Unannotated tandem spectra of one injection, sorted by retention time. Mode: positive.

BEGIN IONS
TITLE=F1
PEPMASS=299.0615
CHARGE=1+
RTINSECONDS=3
73.0474 259
91.0579 330
97.0911 170
220.2275 531
268.9962 321
285.0280 987
299.0623 999
END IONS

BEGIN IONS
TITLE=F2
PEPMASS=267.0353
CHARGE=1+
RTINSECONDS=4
73.0474 922
91.0580 999
123.8642 98
182.2004 108
218.0002 413
218.0260 194
225.0414 104
229.0010 314
252.9832 160
267.0324 257
END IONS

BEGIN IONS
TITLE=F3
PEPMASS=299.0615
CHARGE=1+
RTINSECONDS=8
73.0472 291
155.8001 174
268.9963 320
285.0272 831
299.0611 999
END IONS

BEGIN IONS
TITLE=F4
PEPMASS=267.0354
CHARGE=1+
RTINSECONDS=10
73.0474 933
74.9578 110
91.0580 999
219.0954 117
225.0389 197
229.0013 511
234.9067 110
240.9467 148
247.0149 144
252.9837 266
265.0211 188
267.0327 271
END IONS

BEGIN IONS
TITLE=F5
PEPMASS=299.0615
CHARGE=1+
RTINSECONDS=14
73.0474 187
91.0577 207
146.0222 133
181.0333 148
221.7522 538
227.0406 176
268.9989 259
285.0278 554
299.0613 999
END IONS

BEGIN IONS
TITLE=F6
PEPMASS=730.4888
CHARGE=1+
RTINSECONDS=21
74.0970 999
120.0885 18
147.1856 152
180.9611 20
183.1623 843
185.1594 195
216.9833 39
217.0083 153
292.2266 57
303.3117 22
303.3459 44
451.3187 23
685.4354 23
END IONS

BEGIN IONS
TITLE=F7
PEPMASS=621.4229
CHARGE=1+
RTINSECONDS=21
74.0970 999
147.1860 101
183.1622 500
185.1594 123
546.3027 21
END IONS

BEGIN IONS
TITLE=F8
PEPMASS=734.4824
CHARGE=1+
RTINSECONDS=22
63.9483 68
74.0970 999
101.1246 58
106.9795 62
127.9384 57
147.1852 73
183.1621 507
185.1596 464
324.2423 65
467.9090 71
END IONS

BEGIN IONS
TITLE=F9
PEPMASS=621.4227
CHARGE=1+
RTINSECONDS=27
53.9982 28
63.0534 26
74.0970 999
94.0495 26
147.1852 91
183.1623 499
185.1589 167
274.0653 26
303.3181 64
336.7278 32
366.4379 27
519.4075 36
583.3293 34
END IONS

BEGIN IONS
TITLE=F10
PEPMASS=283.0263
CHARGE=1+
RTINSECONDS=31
172.9780 24
186.0614 44
187.0623 53
190.9886 114
191.9896 33
200.9732 76
205.0734 20
218.9836 999
219.9845 187
220.9820 18
232.0153 199
242.0004 27
259.9653 51
260.0102 161
262.9573 26
268.9781 31
277.8707 20
277.9740 14
END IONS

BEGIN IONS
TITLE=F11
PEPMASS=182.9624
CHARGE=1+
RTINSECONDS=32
68.9827 18
86.9932 24
98.9781 67
104.0195 16
105.0036 21
113.9638 27
116.9884 184
126.9727 35
131.9743 12
134.9988 541
144.9831 130
153.0093 329
154.9675 19
160.0640 15
160.0818 34
162.9936 999
172.9780 107
178.0743 13
END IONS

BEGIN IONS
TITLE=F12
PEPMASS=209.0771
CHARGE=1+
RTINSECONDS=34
128.0193 25
140.0560 52
144.9833 17
146.0296 12
158.0662 479
162.9938 268
168.0503 59
176.0768 290
185.9856 14
186.0099 47
186.0611 999
204.0717 241
209.0778 26
END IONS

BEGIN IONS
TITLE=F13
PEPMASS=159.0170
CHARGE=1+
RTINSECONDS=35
58.9541 112
76.9648 16
94.9757 20
99.9803 168
117.9907 748
118.0350 22
136.0011 999
136.0453 21
141.0065 20
154.0116 167
159.0174 45
END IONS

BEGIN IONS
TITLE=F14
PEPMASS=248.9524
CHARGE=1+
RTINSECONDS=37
68.9827 52
80.9483 78
82.9455 129
86.9931 77
96.9222 292
110.0093 94
112.0067 47
128.0194 553
129.0192 38
130.0168 336
146.0294 126
148.0273 92
184.9099 63
202.9206 999
220.9312 621
225.9366 383
238.9418 67
243.9476 236
END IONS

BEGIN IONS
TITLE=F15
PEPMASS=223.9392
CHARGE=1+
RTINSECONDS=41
68.9828 105
82.0141 50
86.9932 113
100.0246 76
105.0035 88
110.0090 129
128.0194 820
130.0167 113
146.0298 199
148.0275 40
182.9130 54
182.9565 31
190.9887 48
200.9232 999
209.9561 49
218.9338 798
218.9832 147
223.9395 235
END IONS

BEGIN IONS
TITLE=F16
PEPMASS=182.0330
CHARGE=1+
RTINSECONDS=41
58.9541 115
76.9651 14
82.9456 11
94.9755 11
99.9803 219
102.0223 20
117.9907 844
136.0011 999
141.0062 54
159.0171 103
END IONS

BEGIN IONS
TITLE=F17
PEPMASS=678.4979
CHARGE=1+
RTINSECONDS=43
51.0709 25
80.9484 999
82.9454 214
96.9223 41
104.9526 26
114.9755 28
138.9067 30
154.2007 25
262.2646 25
290.7876 86
292.7844 148
294.7823 39
303.3175 29
350.7446 42
END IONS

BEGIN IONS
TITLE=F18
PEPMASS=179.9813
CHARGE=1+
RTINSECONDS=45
58.9988 16
80.9481 10
82.0143 311
100.0247 999
118.0352 479
123.0403 13
141.0512 10
156.9656 28
157.0188 11
161.9395 22
174.9758 52
179.9811 300
END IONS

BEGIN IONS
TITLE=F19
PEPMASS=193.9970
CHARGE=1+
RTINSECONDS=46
56.9679 21
68.9955 28
72.9376 43
73.0140 24
74.0963 22
82.0142 323
91.0244 62
100.0247 999
109.0342 36
113.9641 114
118.0350 438
131.9741 111
135.0435 36
149.0590 27
170.9790 30
179.9510 54
179.9809 441
188.9909 82
END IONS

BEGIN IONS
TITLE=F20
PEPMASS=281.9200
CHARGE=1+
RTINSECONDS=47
64.0164 999
80.9483 203
201.9299 79
276.8979 68
END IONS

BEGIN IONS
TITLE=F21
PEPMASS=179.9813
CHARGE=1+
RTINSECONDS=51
58.9987 13
82.0143 289
100.0247 999
118.0351 521
122.0968 10
123.0405 24
128.0190 11
134.0965 33
149.0704 12
152.0707 10
156.9647 32
162.0909 64
162.1277 14
163.0619 11
174.9759 53
179.9811 314
END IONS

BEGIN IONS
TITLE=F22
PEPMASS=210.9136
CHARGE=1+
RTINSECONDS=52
58.0660 137
81.0703 187
112.9663 170
130.9664 254
138.0905 138
148.9773 728
149.0667 204
152.0696 198
175.0862 306
182.9579 184
193.0970 927
193.1330 999
END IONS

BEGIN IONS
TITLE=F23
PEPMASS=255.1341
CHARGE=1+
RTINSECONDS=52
80.9484 126
166.0977 38
180.9598 64
190.9451 33
192.9856 38
196.1206 72
208.9547 849
209.1296 33
213.8991 56
221.1169 35
221.1415 35
224.1124 31
226.9646 65
231.9705 77
237.0871 43
237.1235 78
249.8748 51
255.1361 999
END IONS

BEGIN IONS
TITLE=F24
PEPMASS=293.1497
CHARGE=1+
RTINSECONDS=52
64.0164 150
80.9483 329
82.9453 235
113.0595 74
151.0864 86
191.9894 999
215.0055 138
220.0654 323
231.1116 94
243.9509 229
249.1251 103
259.1068 77
263.1383 73
266.8678 91
271.9463 161
277.0805 210
277.1177 521
277.1518 117
END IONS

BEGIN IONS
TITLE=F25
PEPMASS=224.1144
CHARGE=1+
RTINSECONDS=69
110.0968 34
128.0194 29
136.0755 20
155.9748 95
156.9822 23
162.0911 17
177.9565 68
178.0861 33
178.1231 18
181.0716 24
200.9239 30
200.9723 53
206.0803 46
206.0996 19
206.1181 22
209.0907 716
218.9342 23
224.1114 999
END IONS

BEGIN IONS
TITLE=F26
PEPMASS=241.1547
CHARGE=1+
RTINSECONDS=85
85.0653 444
91.0544 48
96.0812 999
97.0651 112
110.0603 57
121.0654 53
124.0760 50
150.0914 60
178.0852 49
182.0809 49
195.0816 50
195.1145 95
196.0963 71
219.1864 156
223.1085 96
223.1442 398
224.0919 83
241.1571 969
END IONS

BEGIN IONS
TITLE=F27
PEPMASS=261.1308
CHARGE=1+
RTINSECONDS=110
105.0695 22
131.0856 22
143.0852 23
145.0650 21
145.1012 30
150.0913 39
159.0802 22
169.1010 23
171.0791 27
173.0954 31
187.0750 48
187.1109 26
201.0898 22
215.0709 45
215.1076 24
243.0765 20
243.1096 25
261.1291 999
END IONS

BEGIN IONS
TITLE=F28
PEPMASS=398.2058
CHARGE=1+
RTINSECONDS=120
57.0705 32
74.0970 288
190.0482 70
208.0585 303
249.1460 18
267.1554 261
285.1219 198
285.1655 428
290.1010 18
298.1101 17
303.1320 999
316.0825 16
326.1477 31
334.0921 17
362.1290 18
363.1108 20
380.0929 23
380.1402 29
END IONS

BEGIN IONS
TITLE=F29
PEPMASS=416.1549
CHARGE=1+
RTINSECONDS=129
57.0707 96
74.0971 999
107.0855 41
119.9657 34
211.1111 40
219.2598 115
239.0757 41
257.0800 36
303.3273 55
317.1013 50
335.0720 47
345.0977 47
END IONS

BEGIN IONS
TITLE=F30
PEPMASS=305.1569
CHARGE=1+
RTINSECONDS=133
122.0600 45
143.0856 47
145.1011 61
171.0806 44
173.0964 47
185.0968 49
187.0744 41
187.1117 43
199.0753 45
202.0863 69
213.0908 55
216.1007 48
220.2567 65
241.0853 44
244.0962 42
259.1007 77
287.0990 75
305.1543 999
END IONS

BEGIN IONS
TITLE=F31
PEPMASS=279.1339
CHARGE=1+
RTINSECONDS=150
124.0754 146
145.1009 183
147.0802 137
159.0802 140
161.0955 152
173.0960 174
176.1072 135
187.0744 155
187.1111 142
215.0704 138
233.1267 269
234.1133 224
247.1433 250
251.1390 140
261.1212 290
261.1599 137
262.1070 158
279.1330 999
END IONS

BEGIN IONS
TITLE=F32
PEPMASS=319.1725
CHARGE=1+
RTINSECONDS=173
143.0855 48
145.1012 62
157.1013 74
171.1169 46
173.0962 61
185.0957 82
189.0905 41
199.1118 62
203.1058 43
213.0903 70
227.1069 74
229.1228 44
231.1007 55
245.1177 56
255.1023 46
273.1140 83
301.1115 80
319.1703 999
END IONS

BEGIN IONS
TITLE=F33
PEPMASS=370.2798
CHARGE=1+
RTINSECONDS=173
57.0706 81
74.0970 999
83.0498 28
151.0763 29
171.1174 28
189.0918 38
262.1077 30
278.1039 31
289.1087 37
306.0992 40
306.1365 42
307.1178 34
317.1020 34
334.0911 51
334.1314 33
335.1149 42
352.1022 48
352.1402 50
END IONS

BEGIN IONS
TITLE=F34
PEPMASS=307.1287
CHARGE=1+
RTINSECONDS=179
109.0649 196
110.0602 208
119.0858 194
124.0759 280
140.0704 453
145.1017 270
157.1010 225
170.0814 286
173.0962 370
187.0754 214
187.1114 314
201.0909 420
215.1064 338
219.1023 196
243.1023 272
261.1167 367
289.1141 356
307.1263 999
END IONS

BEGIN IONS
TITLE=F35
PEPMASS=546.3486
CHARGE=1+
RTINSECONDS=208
57.0705 119
74.0970 999
186.0556 43
303.3206 72
END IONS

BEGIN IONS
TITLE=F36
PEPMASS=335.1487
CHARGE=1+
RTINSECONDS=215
145.1006 509
157.1015 746
171.1169 561
173.0958 652
187.1108 768
189.0913 563
199.1116 622
201.0913 665
215.1067 999
225.0906 565
229.1218 765
243.1011 811
243.1359 591
271.0959 514
271.1327 592
289.1078 846
289.1449 618
317.1442 585
END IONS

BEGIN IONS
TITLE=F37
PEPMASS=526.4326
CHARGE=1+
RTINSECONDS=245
74.0970 23
83.0860 39
100.1125 388
111.0441 20
127.0866 23
128.0709 33
139.0865 35
182.1540 90
209.1649 319
210.1489 330
226.1914 114
227.1753 21
228.1593 24
326.2798 70
336.2280 111
417.3210 17
435.3329 380
453.3435 999
END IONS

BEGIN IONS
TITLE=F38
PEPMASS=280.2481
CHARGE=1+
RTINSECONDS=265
57.0706 89
74.0970 999
93.0709 19
124.0766 21
134.0960 22
145.1009 20
146.1044 26
188.1067 35
189.1142 74
190.1228 78
206.1175 32
216.1022 32
218.9156 71
220.0995 25
234.1116 143
248.1277 23
262.1088 48
262.1439 24
END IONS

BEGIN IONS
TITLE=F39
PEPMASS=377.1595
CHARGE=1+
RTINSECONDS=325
74.0972 251
107.0858 172
119.0859 173
133.1012 180
145.1014 190
157.1013 195
173.0962 201
183.1170 189
187.1118 177
225.1277 215
229.1226 171
243.1376 200
267.1379 230
285.1494 290
313.1434 329
331.1537 274
359.1462 366
377.1575 999
END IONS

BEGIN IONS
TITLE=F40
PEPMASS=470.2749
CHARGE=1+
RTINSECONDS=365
57.0706 128
74.0970 999
101.0239 19
218.0229 41
218.0486 131
297.1909 17
299.7938 20
303.3229 33
362.7021 20
END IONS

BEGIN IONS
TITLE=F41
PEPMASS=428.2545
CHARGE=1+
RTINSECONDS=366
57.0706 121
74.0970 999
75.1001 25
105.0336 104
149.0972 18
188.1066 170
375.1375 22
END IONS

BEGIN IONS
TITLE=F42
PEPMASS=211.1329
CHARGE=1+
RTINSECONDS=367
69.0702 41
71.0498 166
81.0700 44
95.0859 68
107.0854 58
111.0443 223
113.0594 54
123.0807 999
123.1161 50
125.0962 180
127.0749 50
141.0905 52
151.1118 143
153.0911 851
165.1277 98
183.1151 44
193.1219 88
211.1319 782
END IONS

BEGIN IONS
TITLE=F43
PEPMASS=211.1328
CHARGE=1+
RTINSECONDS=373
69.0704 71
71.0496 172
81.0702 78
95.0857 120
107.0857 97
111.0443 217
123.0807 999
123.1164 74
125.0965 203
133.1012 71
147.1167 107
151.1118 452
153.0910 823
165.1269 149
169.1009 93
183.1167 87
193.1225 129
211.1310 787
END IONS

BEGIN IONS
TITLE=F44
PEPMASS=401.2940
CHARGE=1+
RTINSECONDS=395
74.0971 999
93.0702 40
95.0862 42
105.0702 38
119.0854 43
131.0858 50
145.1019 43
149.0967 45
157.1001 48
171.1176 47
183.1624 103
185.0965 38
197.0959 43
207.1177 37
211.1109 44
217.7968 243
251.1426 45
267.1381 49
END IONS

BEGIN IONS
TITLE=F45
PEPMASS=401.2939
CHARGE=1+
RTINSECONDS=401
57.0705 64
58.0658 48
74.0970 999
75.1002 43
93.0698 38
107.0853 39
109.0649 32
145.1010 39
147.1849 37
157.1010 35
183.1628 118
217.0372 158
217.0641 56
221.1326 34
265.1238 32
337.1812 36
355.1903 32
383.1832 32
END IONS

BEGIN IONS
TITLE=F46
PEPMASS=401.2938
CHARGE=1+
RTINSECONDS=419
57.0706 30
74.0970 999
95.0864 33
107.0856 30
119.0856 29
133.1008 29
145.1010 39
147.1855 24
157.1014 32
161.0968 30
163.1107 24
183.1629 111
197.1328 27
237.1298 23
239.1437 25
253.1229 24
337.1783 34
355.1925 35
END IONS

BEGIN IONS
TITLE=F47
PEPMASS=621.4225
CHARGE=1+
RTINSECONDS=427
57.0703 25
74.0970 999
147.1855 107
183.1620 492
185.1591 141
249.0658 28
288.9160 28
429.7624 28
460.6925 28
END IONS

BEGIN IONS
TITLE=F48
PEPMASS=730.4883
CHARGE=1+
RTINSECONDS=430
69.0768 34
74.0970 999
147.1852 141
183.1622 879
185.1595 175
196.1083 29
222.1277 92
292.2276 39
294.2256 41
END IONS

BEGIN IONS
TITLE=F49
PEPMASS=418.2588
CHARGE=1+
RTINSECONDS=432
57.0705 100
74.0970 999
207.8706 27
END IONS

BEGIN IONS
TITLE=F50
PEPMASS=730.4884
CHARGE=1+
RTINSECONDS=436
70.9031 24
74.0970 999
89.0026 28
147.1857 111
151.0192 28
183.1622 735
185.1592 136
222.9852 68
292.2281 32
294.2253 35
329.9197 29
394.8172 28
401.2798 27
507.9480 28
522.4782 30
553.8491 28
END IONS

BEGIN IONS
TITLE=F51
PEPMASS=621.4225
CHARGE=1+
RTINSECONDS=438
74.0971 999
147.1853 89
183.1622 503
185.1598 108
217.9096 164
303.3174 25
400.4681 22
460.0711 24
541.7444 25
END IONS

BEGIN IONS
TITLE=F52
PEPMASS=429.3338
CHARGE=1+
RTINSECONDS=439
57.0706 103
63.8825 29
74.0971 999
75.1003 38
95.0862 28
105.0703 23
107.0854 24
133.1008 29
217.9061 178
222.9309 27
303.3190 34
END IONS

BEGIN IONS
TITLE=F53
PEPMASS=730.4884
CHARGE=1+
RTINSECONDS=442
74.0970 999
147.1853 109
155.8756 20
183.1623 868
185.1597 165
222.1386 68
292.2297 45
475.6547 23
519.7933 23
END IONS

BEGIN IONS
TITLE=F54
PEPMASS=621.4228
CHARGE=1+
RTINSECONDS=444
55.9583 20
74.0970 999
75.1003 27
147.1857 71
183.1623 394
185.1591 117
207.8017 22
220.1045 99
303.3345 26
END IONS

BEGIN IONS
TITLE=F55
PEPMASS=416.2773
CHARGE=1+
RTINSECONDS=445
55.9357 29
57.0706 162
73.0475 204
74.0970 999
91.0580 277
92.0530 40
101.0964 39
119.0864 37
243.0990 46
250.0740 63
266.0126 46
282.0471 44
284.0257 148
308.0593 50
324.0932 784
342.9962 44
359.0295 211
398.1121 179
END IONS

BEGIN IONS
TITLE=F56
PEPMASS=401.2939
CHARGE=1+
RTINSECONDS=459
57.0704 28
72.0449 23
74.0970 999
95.0855 29
109.0653 30
119.0851 26
123.0800 26
133.1011 37
135.0799 27
145.9073 26
147.1859 39
183.1625 125
183.8473 28
211.1493 22
239.1427 31
290.9803 21
303.3230 26
END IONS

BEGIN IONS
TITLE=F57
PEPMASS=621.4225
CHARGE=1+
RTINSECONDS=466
54.0683 24
57.0705 36
74.0970 999
147.1851 70
183.1622 441
185.1590 85
303.3313 53
END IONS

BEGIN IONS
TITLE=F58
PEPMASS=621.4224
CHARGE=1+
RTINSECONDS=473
74.0970 999
76.8960 21
140.1191 21
147.0086 22
147.1857 124
173.2259 22
183.1622 512
185.1594 123
344.2176 22
467.3137 21
496.0814 22
END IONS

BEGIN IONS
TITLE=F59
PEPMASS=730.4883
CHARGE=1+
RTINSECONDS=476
62.9304 23
72.0921 18
74.0970 999
92.8746 22
136.0462 21
147.1857 129
183.1622 739
185.1592 155
276.1176 21
292.2285 28
303.3170 24
303.3509 23
403.2920 29
407.9028 23
END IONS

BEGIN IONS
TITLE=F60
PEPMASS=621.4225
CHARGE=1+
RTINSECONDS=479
51.0032 19
74.0970 999
75.1007 20
105.9241 18
147.1850 78
183.1622 519
185.1594 124
218.0030 41
218.0291 125
303.3366 26
END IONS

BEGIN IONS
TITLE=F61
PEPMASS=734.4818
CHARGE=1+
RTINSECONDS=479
74.0970 999
111.9044 52
147.1851 116
175.2156 49
183.1622 416
185.1592 377
259.7806 60
313.3625 65
315.3478 59
530.9622 50
END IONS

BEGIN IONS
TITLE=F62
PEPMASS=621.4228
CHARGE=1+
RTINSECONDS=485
65.0001 17
74.0970 999
147.1857 88
183.1623 468
185.1583 100
223.2253 27
250.2965 18
315.9320 24
407.8999 17
493.8694 19
531.4717 18
END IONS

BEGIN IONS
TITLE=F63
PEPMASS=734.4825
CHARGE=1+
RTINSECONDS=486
52.0002 39
59.9261 35
74.0970 999
147.1852 98
177.9520 36
183.1622 409
185.1597 348
187.9324 39
227.1748 47
294.2235 49
END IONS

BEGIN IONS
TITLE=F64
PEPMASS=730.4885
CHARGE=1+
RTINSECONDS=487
57.0707 21
74.0970 999
77.8943 21
83.9783 20
94.1278 19
147.1858 166
183.1623 886
185.1594 171
203.0288 21
228.1035 25
292.2278 39
295.9018 21
303.3314 38
403.2906 46
END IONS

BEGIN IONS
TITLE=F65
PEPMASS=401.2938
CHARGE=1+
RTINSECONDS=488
57.0704 29
60.9943 17
74.0970 999
81.0702 25
83.0492 17
93.0703 19
133.1008 20
137.0971 20
145.1007 18
147.1855 28
183.1623 111
205.1217 21
208.9471 17
209.1310 22
221.7980 34
297.1664 26
355.2091 95
END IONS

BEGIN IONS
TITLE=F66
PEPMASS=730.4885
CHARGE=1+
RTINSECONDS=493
74.0970 999
127.1256 18
147.1856 139
183.1622 890
185.1591 167
238.1095 17
292.2272 46
303.3181 29
303.3525 23
401.2961 21
403.2921 31
END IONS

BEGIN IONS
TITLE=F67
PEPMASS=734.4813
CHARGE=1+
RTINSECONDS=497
74.0970 999
147.1857 135
183.1621 434
185.1591 442
223.9788 63
356.9704 41
522.8740 43
END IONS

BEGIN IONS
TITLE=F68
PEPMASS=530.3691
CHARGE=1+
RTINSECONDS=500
57.0706 104
74.0970 999
87.0891 14
218.0187 106
303.3087 19
303.3427 20
472.3096 15
END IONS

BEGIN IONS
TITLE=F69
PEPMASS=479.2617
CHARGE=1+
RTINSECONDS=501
74.0970 443
101.0996 43
218.1320 263
303.3159 51
421.2571 54
435.3299 47
479.2619 999
END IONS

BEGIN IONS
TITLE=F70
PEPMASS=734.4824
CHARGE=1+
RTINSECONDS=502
74.0970 999
110.8584 50
147.1851 122
183.1630 483
185.1595 425
218.8127 261
262.7388 44
303.3249 63
END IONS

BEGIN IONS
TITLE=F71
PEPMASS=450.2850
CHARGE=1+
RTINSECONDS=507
57.0705 119
74.0970 999
81.9087 40
221.7699 119
END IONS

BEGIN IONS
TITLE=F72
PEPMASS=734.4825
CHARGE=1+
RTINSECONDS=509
74.0970 999
108.0605 38
147.1852 160
183.1625 437
185.1591 422
196.0965 39
223.0272 96
294.2241 55
619.1130 41
END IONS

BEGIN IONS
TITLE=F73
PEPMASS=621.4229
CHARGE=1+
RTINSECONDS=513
52.0198 17
57.0707 29
74.0970 999
84.9938 16
147.1855 85
178.8263 17
183.0243 16
183.1623 428
185.1595 121
221.9386 42
392.8727 19
524.1832 16
537.8181 18
621.4150 49
END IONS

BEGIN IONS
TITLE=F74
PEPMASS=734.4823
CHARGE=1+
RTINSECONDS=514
74.0970 999
111.0689 36
147.1854 139
183.1622 520
185.1592 493
335.3575 39
644.5882 48
END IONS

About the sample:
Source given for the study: environmental samples
MS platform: Q Exactive
Run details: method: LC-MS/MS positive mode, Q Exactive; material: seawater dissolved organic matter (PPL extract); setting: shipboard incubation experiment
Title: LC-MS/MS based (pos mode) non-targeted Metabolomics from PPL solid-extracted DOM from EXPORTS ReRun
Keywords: dom, EXPORTS, Marine Metabolomics
Repository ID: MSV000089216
